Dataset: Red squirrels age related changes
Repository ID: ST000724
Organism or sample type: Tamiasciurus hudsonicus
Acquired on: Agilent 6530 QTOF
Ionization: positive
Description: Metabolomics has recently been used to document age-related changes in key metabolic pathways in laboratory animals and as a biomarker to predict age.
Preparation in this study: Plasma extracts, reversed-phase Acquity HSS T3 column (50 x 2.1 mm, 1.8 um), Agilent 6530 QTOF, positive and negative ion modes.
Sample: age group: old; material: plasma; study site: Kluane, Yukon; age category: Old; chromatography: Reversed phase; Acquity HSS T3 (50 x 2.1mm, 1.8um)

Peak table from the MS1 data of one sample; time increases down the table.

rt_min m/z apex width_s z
23.32 392.242 5.0e3 3 -
23.32 409.327 3.7e3 4 -
23.32 451.336 3.2e3 6 -
23.32 647.506 3.0e3 2 -
23.32 894.733 2.8e3 9 -
23.32 614.379 8.7e3 3 -
23.32 822.571 2.8e3 11 -
23.33 630.368 1.0e4 4 1
23.33 401.342 9.7e3 3 1
23.33 687.557 8.7e3 10 1
23.33 553.405 5.9e3 4 1
23.33 872.764 4.7e3 7 1
23.33 699.541 3.6e3 9 -
23.33 527.342 3.2e3 4 -
23.34 403.354 3.7e3 3 -
23.35 362.307 1.7e4 3 -
23.35 192.116 7.6e3 3 2
23.35 730.480 4.6e3 4 2
23.35 407.325 4.1e3 3 -
23.36 363.306 4.6e3 5 -
23.36 494.647 3.8e3 3 3
23.36 479.971 3.5e3 2 3
23.36 628.433 3.4e3 3 1
23.36 619.298 3.3e3 26 -
23.37 180.117 1.3e4 4 2
23.37 686.450 9.2e3 4 2
23.37 613.445 8.1e3 6 -
23.37 708.464 5.7e3 3 2
23.37 606.451 1.4e4 4 1
23.37 664.437 1.4e4 3 2
23.37 661.958 4.4e3 3 2
23.37 683.967 3.6e3 3 -
23.38 642.424 1.8e4 3 2
23.38 639.944 6.7e3 3 -
23.38 337.270 3.7e3 3 -
23.38 315.245 3.4e3 3 -
23.39 196.136 7.7e3 3 -
23.39 617.931 6.7e3 3 1
23.39 293.243 4.0e3 4 -
23.39 496.342 3.3e3 16 -
23.40 369.352 1.6e4 18 1
23.40 290.237 1.3e4 3 2
23.40 155.111 1.2e4 3 2
23.40 595.919 6.8e3 3 2
23.40 310.751 5.3e3 3 -
23.40 789.607 3.5e3 3 -
23.40 802.585 3.3e3 8 1
23.40 425.363 3.1e3 4 -
23.41 573.905 6.2e3 3 2
23.41 772.553 5.8e3 7 1
23.41 574.408 4.6e3 4 2
23.41 718.507 4.2e3 4 -
23.42 554.372 1.8e4 4 2
23.42 551.892 6.5e3 4 2
23.42 842.589 3.7e3 5 -
23.42 532.359 1.7e4 3 2
23.42 997.702 3.7e3 4 -
23.42 842.593 3.6e3 13 -
23.42 585.374 3.6e3 3 -
23.43 510.346 1.6e4 3 2
23.43 529.878 6.0e3 3 2
23.43 507.868 5.3e3 3 2
23.43 898.583 2.8e3 3 -
23.44 488.333 1.4e4 3 2
23.44 699.536 5.6e3 14 1
23.44 776.582 4.3e3 6 -
23.44 615.461 3.2e3 5 1
23.44 896.752 2.9e3 3 -
23.45 911.723 6.4e3 8 -
23.45 485.852 5.1e3 3 -
23.45 447.346 5.0e3 3 1
23.45 687.560 4.8e3 7 -
23.45 897.747 3.2e3 4 -
23.45 845.623 2.8e3 10 -
23.46 466.321 1.2e4 3 2
23.46 928.747 7.3e3 6 -
23.46 872.766 6.3e3 4 1
23.46 464.367 4.2e3 3 -
23.46 463.845 4.1e3 3 -
23.47 444.308 8.1e3 3 -
23.47 865.629 6.4e3 4 1
23.47 847.674 3.6e3 4 -
23.47 821.601 8.4e3 3 1
23.47 419.317 7.8e3 9 1
23.47 571.400 4.5e3 4 -
23.47 540.822 3.2e3 4 -
23.48 661.529 8.3e3 4 1
23.48 777.574 8.1e3 4 1
23.48 778.569 4.6e3 4 -
23.48 363.287 3.6e3 3 -
23.48 774.567 3.4e3 8 -
23.48 405.339 2.8e3 6 -
23.49 691.540 8.1e3 3 1
23.49 742.507 8.0e3 3 -
23.49 319.261 7.2e3 4 -
23.49 464.378 3.6e3 3 -
23.49 393.307 3.4e3 6 -
23.49 185.108 3.3e3 11 -
23.50 733.547 7.4e3 4 1
23.50 552.404 3.1e3 4 1
23.51 689.522 7.0e3 3 -
23.51 720.541 4.5e3 2 -
23.51 427.765 4.0e3 5 2
23.51 378.730 3.0e3 3 -
23.52 645.490 6.4e3 4 1
23.52 493.352 6.3e3 3 1
23.52 525.362 1.3e4 3 1
23.52 838.563 5.7e3 7 1
23.52 800.580 5.4e3 8 1
23.52 369.277 5.2e3 2 -
23.53 601.476 5.9e3 3 1
23.54 673.588 7.3e3 20 1
23.54 557.441 5.8e3 3 -
23.54 909.740 4.3e3 3 -
23.55 513.413 4.5e3 4 -
23.55 819.594 3.8e3 8 -
23.56 569.390 3.9e3 4 1
23.57 126.986 5.1e3 41 -
23.57 425.360 3.5e3 3 -
23.57 737.576 3.5e3 3 1
23.57 585.383 6.8e3 4 1
23.57 608.465 6.3e3 4 -
23.57 687.552 4.9e3 7 -
23.57 909.757 4.6e3 5 -
23.57 736.543 2.9e3 4 -
23.58 880.742 8.1e3 23 -
23.58 129.978 3.1e3 43 -
23.59 455.318 6.4e3 10 1
23.59 918.727 5.2e3 30 -
23.59 98.962 4.4e3 41 -
23.59 144.970 3.6e3 15 -
23.59 421.329 3.5e3 13 -
23.59 895.732 3.2e3 38 -
23.59 187.983 2.9e3 40 -
23.59 479.377 2.9e3 5 -
23.60 802.599 8.5e3 5 1
23.60 717.558 5.1e3 7 1
23.60 445.366 3.1e3 5 -
23.61 485.361 8.2e3 4 1
23.61 142.991 7.4e3 41 -
23.61 167.010 6.6e3 41 -
23.61 957.763 5.2e3 21 1
23.61 883.746 5.0e3 24 -
23.61 760.560 2.8e3 6 1
23.62 707.571 1.1e4 4 1
23.62 917.721 7.7e3 30 -
23.62 824.584 5.9e3 7 1
23.62 756.560 5.0e3 4 1
23.62 723.508 4.8e3 4 1
23.62 909.762 4.7e3 18 -
23.62 734.574 2.8e3 3 -
23.62 906.756 6.1e3 22 1
23.62 729.558 6.0e3 5 1
23.62 205.988 3.8e3 59 -
23.62 595.424 3.5e3 4 -
23.63 881.751 1.5e4 23 1
23.63 147.953 4.4e3 41 -
23.63 671.563 3.2e3 3 -
23.63 305.020 2.9e3 23 -
23.64 567.373 6.0e3 4 1
23.64 425.342 4.2e3 4 -
23.64 188.979 3.9e3 41 -
23.65 340.358 2.8e3 3 -
23.66 357.250 1.0e4 4 2
23.66 176.953 5.7e3 25 -
23.67 451.287 6.6e3 4 1
23.67 772.550 3.4e3 5 -
23.67 705.557 1.6e4 4 1
23.67 727.546 7.1e3 4 -
23.67 351.259 4.0e3 4 -
23.67 457.343 3.6e3 3 1
23.67 139.983 3.5e3 55 -
23.67 910.769 3.2e3 14 -
23.67 372.254 2.9e3 4 2
23.68 182.970 8.2e3 43 -
23.68 900.743 7.7e3 19 -
23.68 159.982 7.4e3 55 1
23.68 907.748 4.9e3 24 -
23.68 748.553 3.8e3 5 -
23.68 551.380 3.6e3 6 -
23.68 608.998 3.0e3 71 -
23.68 848.685 3.0e3 14 -
23.69 141.960 1.6e4 56 -
23.69 911.731 7.7e3 26 -
23.70 133.930 5.0e3 25 -
23.70 566.418 4.6e3 3 -
23.71 185.989 4.2e3 41 -
23.71 214.988 3.7e3 56 -
23.71 943.745 3.0e3 30 -
23.72 630.449 1.8e4 4 1
23.72 872.770 9.6e3 22 1
23.72 323.710 6.7e3 3 2
23.72 896.764 4.2e3 21 -
23.72 155.003 4.0e3 41 -
23.72 539.377 1.1e4 3 1
23.72 116.986 7.9e3 41 -
23.72 897.756 5.0e3 22 -
23.72 113.976 4.0e3 41 -
23.72 921.751 3.9e3 6 -
23.72 110.009 3.2e3 54 -
